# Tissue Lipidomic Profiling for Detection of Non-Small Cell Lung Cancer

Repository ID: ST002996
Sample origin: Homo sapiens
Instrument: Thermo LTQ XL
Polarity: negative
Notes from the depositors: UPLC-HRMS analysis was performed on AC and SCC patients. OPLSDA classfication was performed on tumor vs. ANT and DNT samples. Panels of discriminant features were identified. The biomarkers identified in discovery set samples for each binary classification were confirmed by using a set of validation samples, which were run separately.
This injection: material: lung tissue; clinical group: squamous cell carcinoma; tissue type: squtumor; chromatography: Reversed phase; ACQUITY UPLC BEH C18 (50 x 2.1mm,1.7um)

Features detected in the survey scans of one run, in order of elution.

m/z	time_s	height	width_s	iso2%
948.6200	614	1.3e5	23	-
564.5359	614	1.2e5	22	-
219.0412	614	1.2e5	30	-
613.5512	614	1.1e5	14	-
220.0623	614	8.4e4	198	-
842.5839	614	7.7e4	48	-
115.0023	614	6.1e4	42	-
149.0457	614	5.9e4	21	-
210.0414	614	5.9e4	45	-
796.5670	615	8.2e4	7	-
180.9723	615	6.8e4	15	-
1015.7152	615	5.9e4	9	-
164.0343	615	5.9e4	76	-
202.0615	616	5.7e4	20	-
266.0882	616	5.4e4	29	-
649.5535	617	1.0e5	24	-
275.0401	617	8.6e4	60	-
935.6462	617	5.7e4	7	-
235.0626	618	2.4e5	44	-
131.0701	618	4.9e4	19	-
224.0461	618	4.7e4	9	-
908.6391	619	3.9e5	29	-
823.5842	619	9.5e4	41	-
280.9830	619	5.2e4	7	-
149.0232	621	6.1e4	42	-
227.0569	621	5.6e4	20	-
192.0306	621	5.6e4	27	-
208.1536	621	5.5e4	22	-
188.0093	621	4.8e4	14	-
239.0282	622	2.1e5	87	-
849.5974	622	9.7e4	44	-
112.9803	622	8.6e4	187	-
185.0348	622	7.9e4	248	-
211.0254	622	7.5e4	14	-
136.8618	622	6.7e4	102	-
199.0253	622	4.9e4	9	-
764.5578	623	4.3e5	28	-
900.5954	623	2.6e5	37	-
205.0513	623	7.7e4	71	-
216.0408	623	6.0e4	25	-
149.9934	623	4.6e4	30	-
141.0195	624	4.5e5	258	-
861.6327	624	1.6e5	39	-
182.0462	624	1.1e5	66	-
234.0665	624	6.4e4	35	-
215.0567	624	5.4e4	51	-
236.1050	624	5.1e4	7	-
274.0737	624	5.1e4	9	-
153.0295	624	4.9e4	31	-
705.5490	625	2.4e5	19	-
858.6648	625	1.3e5	16	-
664.5797	625	8.9e4	23	-
165.0295	625	6.0e4	12	-
273.0607	625	5.3e4	32	-
901.5984	626	1.5e5	34	-
832.5259	626	1.1e5	34	-
876.6347	626	8.1e4	23	-
193.0233	626	6.5e4	26	-
115.0387	626	6.0e4	10	-
820.5868	628	3.6e5	20	43
626.5289	628	1.9e5	19	-
139.0137	628	6.0e4	37	-
704.5455	629	5.3e5	21	-
637.5613	629	3.2e5	21	-
772.5879	629	1.8e5	31	-
911.5659	629	6.7e4	13	-
725.5330	629	4.6e4	7	-
730.5624	630	5.5e5	22	16
976.6511	630	3.6e5	17	-
795.6381	630	1.0e5	14	-
818.5697	630	8.1e4	14	-
205.0348	630	6.0e4	29	-
249.9779	630	5.8e4	28	-
218.0465	630	4.6e4	23	-
237.0777	630	4.6e4	24	-
829.6446	631	4.6e5	29	-
653.5481	631	3.3e5	22	-
239.0574	631	7.3e4	32	-
941.6148	631	7.2e4	20	-
762.5322	631	5.6e4	28	-
700.9081	631	5.3e4	17	-
236.0284	631	5.0e4	28	-
652.5448	632	2.3e5	20	-
226.0365	632	7.4e4	16	-
923.6504	632	6.1e4	29	-
680.5652	633	1.7e5	28	-
289.0555	633	1.0e5	80	-
829.5820	633	8.1e4	36	-
935.6540	633	7.9e4	40	-
307.0668	634	5.1e4	15	-
233.0465	634	5.0e4	10	-
1014.7126	636	1.0e5	39	-
117.0193	636	8.7e4	24	-
255.2328	636	5.4e4	16	-
129.0181	637	4.6e5	91	-
679.5638	637	3.8e5	28	-
978.6582	637	7.7e4	21	-
112.9882	637	4.8e4	7	-
690.5963	638	1.1e5	40	-
862.5577	638	1.1e5	31	-
1136.6883	638	9.6e4	22	-
926.6127	638	7.9e4	43	-
681.5657	638	4.9e4	14	-
757.5809	639	2.6e5	31	-
740.5236	639	5.0e4	24	-
219.0409	640	6.6e4	12	-
705.5795	641	3.4e5	36	-
114.9885	641	5.0e4	27	-
756.5777	643	4.5e5	36	-
678.5594	643	2.1e5	29	-
190.0614	643	5.3e4	14	-
149.9934	643	5.2e4	15	-
689.5928	644	4.0e5	41	-
125.8990	644	5.4e4	10	-
199.0253	644	4.7e4	16	-
204.0296	645	5.3e4	165	-
694.5998	646	1.3e5	23	-
843.6323	646	9.3e4	45	-
711.5900	646	4.7e4	21	-
958.6402	647	2.1e5	24	-
886.6460	647	1.2e5	33	-
762.5909	647	1.0e5	22	-
218.0513	647	7.2e4	161	-
175.0251	647	6.7e4	169	-
188.0094	647	5.4e4	30	-
866.6297	648	3.3e5	26	29
599.5011	648	1.7e5	44	-
780.5676	648	7.4e4	34	-
1118.6778	650	1.1e5	26	-
695.6032	650	7.0e4	22	-
1093.6656	650	6.0e4	81	-
934.6484	651	1.2e5	49	-
775.9529	651	5.1e4	15	-
204.9564	651	4.9e4	8	-
885.6430	652	3.8e5	47	-
754.5673	652	2.3e5	47	-
145.0032	652	7.0e4	84	-
1095.6810	653	4.7e4	22	-
820.6119	654	8.6e4	12	-
192.0306	654	6.2e4	34	-
700.9088	654	5.3e4	37	-
599.5292	654	4.8e4	9	-
292.0554	654	4.8e4	35	-
758.5836	655	6.3e4	31	-
233.0465	655	4.9e4	9	-
892.6035	657	1.0e5	42	-
297.0693	657	5.1e4	38	-
677.5460	658	2.8e5	19	-
847.6274	658	6.2e4	33	-
112.9883	658	5.4e4	20	-
197.0823	658	5.1e4	23	-
626.5501	659	1.3e5	14	-
718.5403	660	5.3e5	28	15
788.5777	660	6.3e4	10	-
206.0464	660	5.6e4	37	-
175.0504	660	4.7e4	21	-
186.1127	661	5.2e4	71	-
891.5977	662	1.8e5	36	-
199.0619	662	1.0e5	166	-
648.9147	662	7.0e4	27	-
123.0550	662	5.2e4	19	-
868.6119	664	5.5e4	14	-
112.9882	665	5.8e4	6	-
171.1018	665	5.1e4	61	-
714.5451	666	2.5e5	24	-
187.0618	666	1.1e5	165	-
198.0777	666	5.4e4	39	-
117.0195	667	8.7e4	16	-
211.0255	667	6.1e4	142	-
952.6518	667	5.7e4	55	-
221.0820	667	5.3e4	38	-
858.5494	667	5.0e4	15	-
800.6265	669	2.1e5	23	-
275.0691	669	5.3e4	15	-
213.0774	669	4.9e4	19	-
681.5483	671	7.3e4	20	-
748.5682	671	7.3e4	36	-
255.2329	671	6.2e4	46	-
141.0446	671	5.4e4	21	-
190.0614	671	4.7e4	19	-
820.5840	672	3.9e5	33	-
772.5780	672	2.6e5	49	-
154.0400	672	1.0e5	276	-
158.9776	672	4.7e4	9	-
926.6359	673	5.5e5	28	20
187.0411	673	5.7e4	19	-
112.9883	673	5.1e4	10	-
119.0337	673	4.8e4	9	-
1086.6725	674	5.2e5	33	24
629.5486	674	1.0e5	23	-
175.0504	674	5.2e4	9	-
251.0573	674	4.8e4	36	-
747.5654	675	4.6e5	27	-
612.5581	675	4.0e5	25	12
680.5437	675	1.5e5	26	-
853.6628	675	1.4e5	26	-
602.5294	675	6.0e4	17	-
381.0847	676	8.3e4	35	-
234.0416	676	5.0e4	17	-
821.5878	678	2.0e5	33	-
869.6483	678	1.7e5	28	-
279.0529	678	1.3e5	33	-
920.6452	678	7.5e4	44	-
281.2487	678	4.9e4	46	-
826.6430	679	1.2e5	21	-
1094.6756	679	8.9e4	101	-
117.0188	679	7.8e4	11	-
213.0774	679	5.9e4	19	-
648.9146	679	5.3e4	39	-
223.1335	679	4.9e4	44	-
172.0143	679	4.7e4	34	-
115.0387	681	5.2e4	105	-
852.6576	682	2.1e5	28	-
868.6465	682	1.5e5	25	-
233.0467	682	5.1e4	7	-
846.6020	685	7.1e4	11	-
911.6590	686	1.2e5	62	-
708.6163	686	5.2e4	12	-
805.6410	687	1.1e5	26	-
238.0365	687	5.3e4	6	-
228.7983	687	5.1e4	41	-
844.6657	688	1.5e5	22	-
260.0580	688	9.4e4	140	-
702.5383	688	5.3e4	25	-
191.0353	688	5.1e4	43	-
1112.6879	689	7.2e4	61	-
112.9882	689	5.2e4	12	-
124.0391	689	4.6e4	39	-
798.5938	690	5.3e4	21	-
843.6628	693	2.9e5	27	-
803.5827	693	1.3e5	29	-
117.0195	693	7.8e4	18	-
918.6174	693	5.0e4	18	-
209.0825	693	4.9e4	60	-
857.6755	694	2.7e5	31	-
802.5760	696	1.7e5	21	-
869.6122	696	9.9e4	32	-
233.1543	696	7.0e4	259	-
112.9878	696	5.6e4	21	-
221.0820	696	5.3e4	23	-
311.1688	696	5.1e4	18	-
148.0141	696	5.1e4	15	-
295.2279	696	4.7e4	11	-
215.8371	698	5.0e4	15	-
664.5899	699	8.6e4	23	-
917.6136	699	7.6e4	38	-
624.5581	700	2.0e5	21	-
875.6868	700	1.9e5	27	-
180.0558	700	4.8e4	23	-
204.9564	700	4.7e4	42	-
641.5479	701	1.0e5	25	-
714.6049	701	8.7e4	22	-
117.0195	701	8.3e4	22	-
171.0555	701	5.2e4	40	-
180.0301	701	5.0e4	15	-
791.5535	701	4.9e4	22	-
175.0504	701	4.7e4	28	-
817.6471	702	1.5e5	26	-
692.5456	702	1.4e5	19	-
149.0233	702	6.1e4	131	-
681.5486	702	6.1e4	14	-
868.6084	703	2.3e5	28	-
846.6271	703	1.9e5	33	-
846.5665	703	1.3e5	31	-
191.1070	705	9.3e4	205	-
186.1127	705	5.7e4	115	-
1120.6934	706	3.8e5	45	-
960.6558	707	3.0e5	22	24
847.6293	707	1.0e5	33	-
196.0509	708	6.9e4	259	-
872.6407	708	6.4e4	31	-
704.5454	708	6.2e4	32	-
192.0306	708	5.1e4	38	-
843.6311	709	7.5e4	42	-
666.5606	709	5.6e4	11	-
667.5640	709	5.5e4	12	-
676.5897	710	2.3e5	20	-
708.6163	710	9.1e4	25	-
725.6055	710	6.5e4	22	-
730.5623	710	5.5e4	9	-
171.1017	710	5.2e4	39	-
653.5481	710	4.7e4	7	-
693.5799	712	1.2e5	15	-
776.6022	712	1.2e5	19	-
244.0673	713	2.4e5	73	-
118.0397	713	1.8e5	155	-
908.6389	713	5.4e4	15	-
650.5742	714	5.5e4	21	-
709.6195	714	5.0e4	14	-
792.6132	716	5.5e5	26	-
722.5549	716	6.6e4	26	-
112.9883	716	5.8e4	23	-
180.0558	717	5.6e4	82	-
221.0821	717	5.6e4	35	-
894.6615	719	1.2e5	26	-
873.6748	720	5.9e4	41	-
186.0665	721	9.9e4	137	-
209.0826	721	5.1e4	13	-
204.9564	722	5.7e4	42	-
234.0416	723	6.0e4	12	-
654.5682	723	5.3e4	12	-
188.0093	726	4.9e4	19	-
234.0781	726	4.7e4	8	-
818.6284	727	3.4e5	35	-
143.0353	728	1.7e5	190	-
163.9072	728	1.6e5	121	-
868.6447	728	1.2e5	35	-
156.0304	728	5.9e4	48	-
201.0772	728	5.1e4	67	-
895.6646	729	7.5e4	31	-
292.0552	729	6.3e4	35	-
900.5960	729	6.1e4	47	-
197.0823	729	5.5e4	93	-
174.0116	729	5.2e4	24	-
880.6081	729	5.0e4	26	-
208.0510	729	4.7e4	8	-
141.0446	729	4.6e4	65	-
219.0410	730	7.4e4	17	-
248.0825	730	5.1e4	18	-
781.5951	732	3.6e5	30	-
159.0666	732	1.3e5	178	-
213.0412	732	7.0e4	252	-
725.6040	732	6.8e4	17	-
249.9780	732	5.1e4	24	-
147.0303	733	1.1e5	52	-
176.0456	733	1.0e5	158	-
164.0455	733	8.6e4	99	-
179.0351	733	6.6e4	227	-
1093.6652	733	6.1e4	20	-
190.0614	733	5.1e4	68	-
820.6368	733	5.0e4	14	-
343.1140	733	5.0e4	44	-
198.0412	733	4.7e4	19	-
301.0849	734	1.4e5	72	-
299.9191	734	9.5e4	128	-
136.8620	734	7.5e4	48	-
547.1463	734	7.0e4	40	-
136.9981	734	6.5e4	61	-
139.0137	734	6.1e4	71	-
307.0670	734	5.9e4	140	-
1088.6810	734	5.3e4	9	-
360.7150	734	5.3e4	93	-
531.1740	735	3.1e5	48	-
723.5898	735	2.0e5	20	-
181.0511	735	1.9e5	202	-
733.5442	735	1.8e5	21	-
134.8638	735	1.8e5	37	-
132.0555	735	1.7e5	151	-
774.5871	735	1.5e5	26	-
289.0727	735	1.1e5	52	-
1122.7045	735	1.1e5	28	-
188.0458	735	9.6e4	176	-
696.5715	735	9.1e4	21	-
275.0403	735	7.4e4	88	-
185.0816	735	7.0e4	209	-
175.0615	735	7.0e4	89	-
118.9912	735	6.7e4	239	-
173.0348	735	6.7e4	203	-
210.0414	735	6.6e4	152	-
690.6040	735	6.6e4	22	-
148.0141	735	6.3e4	86	-
470.0248	735	6.1e4	41	-
657.5131	735	6.0e4	25	-
187.0505	735	5.4e4	22	-
732.5493	735	5.3e4	20	-
200.0569	735	5.0e4	20	-
724.5267	735	4.9e4	8	-
749.5756	735	4.8e4	15	-
889.5797	735	4.7e4	12	-
290.0690	736	4.3e5	44	-
278.0930	736	2.6e5	34	-
706.6012	736	2.0e5	20	-
782.5989	736	1.2e5	26	-
108.0190	736	1.1e5	33	-
470.1266	736	1.0e5	54	-
369.1210	736	9.3e4	34	-
117.0195	736	9.2e4	17	-
123.0187	736	9.1e4	110	-
163.0503	736	8.8e4	95	-
308.9842	736	7.5e4	136	-
671.5589	736	6.9e4	32	-
317.0505	736	6.9e4	69	-
275.0691	736	6.2e4	55	-
153.0295	736	6.1e4	151	-
295.0831	736	6.0e4	25	-
212.8489	736	5.6e4	6	-
237.0779	736	5.3e4	38	-
203.0566	736	4.9e4	78	-
178.0613	736	4.8e4	9	-
248.9602	738	3.4e5	68	-
340.1299	738	2.2e5	35	-
173.0460	738	1.6e5	210	-
184.0508	738	1.4e5	192	-
134.8935	738	8.9e4	37	-
150.0298	738	8.1e4	80	-
212.0572	738	8.0e4	110	-
212.0460	738	7.5e4	237	-
684.5319	738	7.1e4	26	-
159.0190	738	7.0e4	122	-
152.0342	738	6.8e4	229	-
